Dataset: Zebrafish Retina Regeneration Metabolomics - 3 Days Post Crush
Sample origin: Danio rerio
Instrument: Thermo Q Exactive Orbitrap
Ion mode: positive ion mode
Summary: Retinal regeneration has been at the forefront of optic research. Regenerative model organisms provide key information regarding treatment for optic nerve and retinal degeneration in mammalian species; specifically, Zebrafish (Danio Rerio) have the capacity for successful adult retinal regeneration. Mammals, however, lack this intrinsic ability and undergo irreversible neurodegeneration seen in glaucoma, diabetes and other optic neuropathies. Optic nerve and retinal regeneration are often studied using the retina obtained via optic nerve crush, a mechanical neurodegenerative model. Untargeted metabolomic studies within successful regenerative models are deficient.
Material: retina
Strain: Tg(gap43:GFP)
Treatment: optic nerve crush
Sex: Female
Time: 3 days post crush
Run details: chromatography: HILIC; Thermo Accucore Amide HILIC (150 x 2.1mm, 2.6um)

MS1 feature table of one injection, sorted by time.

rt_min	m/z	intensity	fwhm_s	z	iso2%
7.46	525.800	2.3e5	4	-	-
7.46	290.134	2.0e5	10	-	-
7.46	343.161	2.0e5	9	-	-
7.46	303.118	1.9e5	5	-	-
7.46	206.048	1.9e5	13	-	-
7.46	204.147	1.8e5	16	-	-
7.46	509.147	1.8e5	7	-	-
7.46	288.065	1.7e5	9	-	-
7.46	103.123	1.5e5	6	-	-
7.48	156.077	2.7e6	13	-	-
7.48	487.165	2.6e6	9	1	4
7.48	274.187	2.4e6	5	1	-
7.48	109.029	1.9e6	6	1	-
7.48	550.234	1.9e6	9	1	4
7.48	163.060	1.3e6	9	1	-
7.48	274.092	1.1e6	18	1	-
7.48	292.102	1.0e6	18	1	-
7.48	638.213	9.5e5	5	1	-
7.48	342.139	5.5e5	9	1	-
7.48	190.082	4.1e5	5	-	-
7.48	120.066	3.6e5	10	-	-
7.48	289.091	3.6e5	8	-	-
7.48	204.087	3.5e5	10	-	-
7.48	168.065	3.3e5	9	-	-
7.48	304.066	3.2e5	21	-	-
7.48	99.044	3.0e5	9	-	-
7.48	81.034	2.8e5	8	-	-
7.48	133.061	2.7e5	12	-	-
7.48	205.071	2.7e5	6	-	-
7.48	162.076	2.6e5	9	-	-
7.48	248.088	2.6e5	6	-	-
7.48	504.192	2.6e5	8	-	-
7.48	69.034	2.5e5	5	-	-
7.48	173.056	2.1e5	9	-	-
7.48	282.118	2.0e5	14	-	-
7.48	207.097	1.7e5	8	-	-
7.48	271.081	1.6e5	7	-	-
7.48	349.067	1.5e5	9	-	-
7.50	261.119	1.8e6	6	1	-
7.50	406.145	1.2e6	6	1	-
7.50	113.000	8.6e5	4	-	-
7.50	868.234	7.2e5	5	1	-
7.50	259.129	6.1e5	5	-	-
7.50	408.090	4.5e5	4	-	-
7.50	274.212	3.4e5	5	-	-
7.51	205.082	2.4e6	7	1	-
7.51	152.057	2.0e6	10	1	-
7.51	188.176	2.0e6	6	1	-
7.51	320.110	8.1e5	5	-	-
7.51	297.034	5.0e5	4	-	-
7.51	890.216	3.2e5	5	-	-
7.51	365.062	2.0e5	10	-	-
7.53	310.113	2.5e6	19	1	-
7.53	727.123	6.8e5	7	1	-
7.53	350.156	1.8e5	5	-	-
7.55	322.077	2.5e6	19	1	2
7.55	159.149	1.9e6	7	1	-
7.55	367.134	1.1e6	12	1	-
7.55	306.129	1.0e6	6	1	-
7.55	220.093	7.7e5	6	-	-
7.55	355.171	4.3e5	13	-	-
7.55	749.105	3.0e5	7	1	-
7.55	231.097	2.5e5	13	-	-
7.55	211.177	1.9e5	16	-	-
7.57	386.047	2.2e6	9	1	-
7.57	344.059	1.6e6	12	1	-
7.57	203.139	1.0e6	10	1	-
7.57	302.134	8.7e5	5	1	-
7.57	255.101	6.9e5	6	-	-
7.57	135.048	2.2e5	13	-	-
7.57	268.102	1.7e5	7	-	-
7.57	360.032	1.5e5	16	-	-
7.58	175.144	2.0e5	12	-	-
7.58	277.083	1.8e5	6	-	-
7.58	292.114	1.5e5	6	-	-
7.60	262.103	1.1e6	5	1	-
7.60	244.093	4.5e5	5	-	-
7.60	506.006	3.1e5	9	-	-
7.60	74.024	2.5e5	13	-	-
7.60	408.029	1.6e5	8	-	-
7.62	153.113	2.5e6	8	1	-
7.62	332.095	1.4e6	13	1	-
7.62	142.948	9.6e5	9	-	-
7.62	262.907	3.0e5	8	-	-
7.62	291.907	1.8e5	10	-	-
7.62	370.839	1.7e5	8	-	-
7.64	205.155	2.3e6	7	1	-
7.64	88.040	7.9e5	13	-	-
7.64	116.034	7.7e5	13	-	-
7.64	320.091	3.0e5	4	-	-
7.65	156.077	3.3e6	7	-	-
7.65	72.081	3.1e6	9	1	-
7.65	89.108	2.6e6	9	1	-
7.65	129.139	1.0e6	12	1	-
7.65	247.103	1.9e5	6	-	-
7.65	312.129	1.6e5	4	-	-
7.65	306.112	1.5e5	9	-	-
7.67	260.053	6.9e5	5	-	-
7.67	305.001	4.7e5	5	-	-
7.67	242.115	3.4e5	6	-	-
